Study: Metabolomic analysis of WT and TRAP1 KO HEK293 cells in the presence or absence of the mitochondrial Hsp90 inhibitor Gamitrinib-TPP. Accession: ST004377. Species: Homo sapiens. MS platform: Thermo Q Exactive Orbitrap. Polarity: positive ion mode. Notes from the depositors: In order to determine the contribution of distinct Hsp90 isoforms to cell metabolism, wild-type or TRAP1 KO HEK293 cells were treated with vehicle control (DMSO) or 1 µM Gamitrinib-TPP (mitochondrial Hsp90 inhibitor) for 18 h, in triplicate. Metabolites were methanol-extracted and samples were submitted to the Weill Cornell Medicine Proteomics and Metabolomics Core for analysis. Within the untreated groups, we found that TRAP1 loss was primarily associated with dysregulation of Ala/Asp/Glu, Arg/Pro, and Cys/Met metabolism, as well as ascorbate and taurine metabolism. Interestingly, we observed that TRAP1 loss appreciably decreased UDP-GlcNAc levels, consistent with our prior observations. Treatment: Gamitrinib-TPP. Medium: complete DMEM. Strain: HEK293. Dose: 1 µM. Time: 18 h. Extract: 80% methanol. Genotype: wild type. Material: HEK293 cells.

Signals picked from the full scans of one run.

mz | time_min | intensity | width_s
323.001 | 9.97 | 1.7e4 | 18
176.029 | 9.99 | 9.6e4 | 10
72.055 | 9.99 | 7.9e4 | 6
265.059 | 9.99 | 5.7e4 | 20
304.087 | 9.99 | 5.0e4 | 14
509.072 | 9.99 | 3.0e4 | 10
255.082 | 9.99 | 2.9e4 | 6
114.066 | 10.01 | 2.4e5 | 7
79.990 | 10.01 | 6.6e4 | 9
275.134 | 10.01 | 5.2e4 | 10
169.080 | 10.01 | 4.5e4 | 28
520.984 | 10.01 | 4.1e4 | 15
198.097 | 10.01 | 3.8e4 | 15
202.123 | 10.01 | 3.6e4 | 10
122.071 | 10.01 | 3.3e4 | 12
318.052 | 10.01 | 3.2e4 | 7
216.033 | 10.03 | 1.3e5 | 8
233.999 | 10.03 | 5.2e4 | 7
113.071 | 10.03 | 4.6e4 | 31
128.143 | 10.05 | 1.0e5 | 28
277.075 | 10.05 | 5.6e4 | 8
282.005 | 10.05 | 4.8e4 | 6
145.097 | 10.05 | 4.1e4 | 41
329.092 | 10.07 | 1.5e5 | 11
247.129 | 10.07 | 5.7e4 | 10
410.108 | 10.07 | 5.6e4 | 8
258.044 | 10.07 | 5.4e4 | 8
210.054 | 10.09 | 1.3e5 | 11
132.042 | 10.09 | 1.1e5 | 12
255.094 | 10.09 | 1.1e5 | 10
192.014 | 10.09 | 9.5e4 | 14
127.087 | 10.09 | 6.2e4 | 34
394.130 | 10.09 | 5.5e4 | 8
413.083 | 10.09 | 2.8e4 | 18
236.049 | 10.09 | 2.6e4 | 8
113.046 | 10.09 | 2.6e4 | 7
343.087 | 10.11 | 7.4e4 | 7
116.107 | 10.11 | 5.6e4 | 6
323.083 | 10.11 | 3.2e4 | 25
271.071 | 10.11 | 3.0e4 | 10
460.161 | 10.11 | 2.7e4 | 8
343.164 | 10.13 | 2.1e5 | 20
190.130 | 10.13 | 1.8e5 | 14
126.055 | 10.13 | 6.6e4 | 40
212.017 | 10.13 | 5.7e4 | 12
155.056 | 10.15 | 2.2e5 | 17
72.055 | 10.15 | 2.0e5 | 10
438.179 | 10.15 | 2.0e5 | 11
547.268 | 10.15 | 1.7e5 | 8
366.116 | 10.15 | 1.6e5 | 23
236.113 | 10.15 | 8.1e4 | 8
296.066 | 10.17 | 2.2e5 | 11
87.079 | 10.17 | 2.1e5 | 22
411.161 | 10.17 | 1.6e5 | 11
334.121 | 10.17 | 1.6e5 | 16
152.022 | 10.17 | 1.1e5 | 18
525.285 | 10.17 | 1.0e5 | 7
542.231 | 10.17 | 1.0e5 | 8
365.146 | 10.17 | 7.7e4 | 11
126.091 | 10.17 | 7.6e4 | 29
286.125 | 10.17 | 4.3e4 | 8
389.179 | 10.19 | 2.0e5 | 10
496.216 | 10.19 | 1.2e5 | 8
301.101 | 10.19 | 6.4e4 | 5
678.335 | 10.19 | 6.3e4 | 8
430.122 | 10.19 | 3.2e4 | 8
426.168 | 10.21 | 1.4e5 | 7
317.080 | 10.21 | 1.1e5 | 12
522.171 | 10.21 | 8.6e4 | 8
483.148 | 10.21 | 7.4e4 | 7
308.114 | 10.21 | 3.9e4 | 18
414.144 | 10.23 | 8.1e4 | 8
458.121 | 10.23 | 6.8e4 | 7
213.142 | 10.23 | 5.9e4 | 8
132.097 | 10.25 | 2.3e5 | 16
195.085 | 10.25 | 1.9e5 | 17
120.061 | 10.25 | 1.7e5 | 11
436.139 | 10.25 | 9.7e4 | 7
441.156 | 10.25 | 8.0e4 | 10
140.002 | 10.25 | 6.5e4 | 25
252.144 | 10.25 | 5.5e4 | 10
120.070 | 10.27 | 1.4e5 | 8
287.146 | 10.27 | 1.4e5 | 10
214.067 | 10.27 | 1.2e5 | 13
283.075 | 10.27 | 9.6e4 | 12
173.030 | 10.27 | 9.1e4 | 13
121.063 | 10.27 | 8.6e4 | 16
318.097 | 10.27 | 7.7e4 | 10
309.128 | 10.27 | 6.8e4 | 8
440.092 | 10.27 | 6.7e4 | 10
249.007 | 10.27 | 2.9e4 | 11
161.092 | 10.29 | 1.8e5 | 12
402.133 | 10.29 | 1.7e5 | 8
424.115 | 10.29 | 1.1e5 | 12
142.948 | 10.29 | 1.0e5 | 6
235.080 | 10.29 | 6.3e4 | 10
331.110 | 10.29 | 5.6e4 | 10
115.050 | 10.29 | 5.3e4 | 18
125.107 | 10.29 | 4.9e4 | 10
413.083 | 10.29 | 2.7e4 | 6
274.071 | 10.29 | 2.2e4 | 6
380.151 | 10.31 | 2.6e5 | 10
156.068 | 10.31 | 2.2e5 | 12
168.077 | 10.31 | 1.8e5 | 24
180.003 | 10.31 | 1.3e5 | 14
383.115 | 10.31 | 1.1e5 | 8
457.133 | 10.31 | 6.3e4 | 13
396.129 | 10.31 | 5.9e4 | 7
258.094 | 10.31 | 5.4e4 | 6
205.056 | 10.31 | 5.1e4 | 7
493.119 | 10.31 | 5.1e4 | 10
363.028 | 10.31 | 2.9e4 | 7
259.060 | 10.31 | 2.8e4 | 14
494.079 | 10.31 | 2.3e4 | 10
330.096 | 10.33 | 2.2e5 | 7
390.105 | 10.33 | 1.1e5 | 7
130.063 | 10.33 | 9.7e4 | 10
299.052 | 10.33 | 9.6e4 | 6
341.081 | 10.33 | 9.5e4 | 10
219.026 | 10.33 | 9.0e4 | 10
262.128 | 10.33 | 9.0e4 | 6
261.093 | 10.33 | 7.6e4 | 11
352.078 | 10.33 | 7.6e4 | 7
495.076 | 10.33 | 7.1e4 | 11
226.080 | 10.33 | 6.4e4 | 6
199.056 | 10.33 | 6.1e4 | 20
175.119 | 10.33 | 5.8e4 | 12
407.075 | 10.33 | 5.8e4 | 11
488.178 | 10.33 | 5.6e4 | 8
155.118 | 10.33 | 5.5e4 | 17
156.138 | 10.33 | 5.1e4 | 21
216.014 | 10.33 | 2.8e4 | 11
284.135 | 10.33 | 2.8e4 | 7
321.043 | 10.33 | 2.5e4 | 10
385.003 | 10.35 | 1.3e5 | 12
244.079 | 10.35 | 1.1e5 | 10
250.051 | 10.35 | 1.1e5 | 26
350.088 | 10.35 | 1.0e5 | 10
446.109 | 10.35 | 9.9e4 | 10
156.066 | 10.35 | 8.8e4 | 7
202.056 | 10.35 | 6.3e4 | 17
217.129 | 10.35 | 4.6e4 | 13
169.079 | 10.35 | 4.5e4 | 15
204.098 | 10.35 | 4.5e4 | 6
113.046 | 10.35 | 4.1e4 | 11
117.102 | 10.35 | 3.9e4 | 18
406.985 | 10.35 | 2.5e4 | 6
345.981 | 10.35 | 2.2e4 | 8
335.094 | 10.37 | 6.9e4 | 12
166.054 | 10.37 | 6.7e4 | 12
179.056 | 10.37 | 6.3e4 | 8
142.048 | 10.37 | 5.4e4 | 7
393.297 | 10.37 | 4.9e4 | 10
366.070 | 10.37 | 4.7e4 | 6
193.095 | 10.37 | 4.7e4 | 5
159.113 | 10.37 | 4.6e4 | 18
373.322 | 10.37 | 3.9e4 | 31
329.100 | 10.37 | 3.4e4 | 10
131.082 | 10.39 | 2.2e5 | 17
111.055 | 10.39 | 1.5e5 | 20
170.092 | 10.39 | 8.8e4 | 12
251.054 | 10.39 | 8.2e4 | 7
139.050 | 10.39 | 7.2e4 | 19
328.106 | 10.39 | 6.0e4 | 11
389.275 | 10.39 | 4.8e4 | 11
146.980 | 10.39 | 3.9e4 | 11
126.128 | 10.39 | 3.9e4 | 11
272.017 | 10.39 | 3.7e4 | 12
267.032 | 10.39 | 3.7e4 | 5
284.992 | 10.39 | 3.3e4 | 7
306.030 | 10.39 | 3.0e4 | 9
307.026 | 10.41 | 1.2e5 | 15
82.052 | 10.41 | 1.1e5 | 13
295.031 | 10.41 | 7.4e4 | 7
326.082 | 10.41 | 6.8e4 | 11
133.105 | 10.41 | 6.1e4 | 18
93.045 | 10.41 | 4.9e4 | 12
145.097 | 10.41 | 4.7e4 | 15
267.049 | 10.41 | 4.5e4 | 11
112.087 | 10.41 | 3.9e4 | 15
108.068 | 10.41 | 3.8e4 | 12
123.091 | 10.41 | 3.5e4 | 18
96.056 | 10.41 | 3.5e4 | 15
108.056 | 10.41 | 3.3e4 | 16
136.089 | 10.41 | 3.2e4 | 7
124.059 | 10.41 | 3.2e4 | 12
143.048 | 10.43 | 2.1e5 | 5
153.991 | 10.43 | 1.6e5 | 10
138.066 | 10.43 | 1.3e5 | 15
311.026 | 10.43 | 7.7e4 | 9
128.953 | 10.43 | 4.2e4 | 5
347.037 | 10.43 | 3.9e4 | 5
146.019 | 10.43 | 3.6e4 | 7
237.196 | 10.43 | 3.6e4 | 12
147.169 | 10.43 | 3.3e4 | 9
279.119 | 10.43 | 2.9e4 | 18
111.092 | 10.43 | 2.6e4 | 7
222.005 | 10.43 | 2.5e4 | 10
223.058 | 10.43 | 2.5e4 | 9
103.131 | 10.43 | 2.2e4 | 15
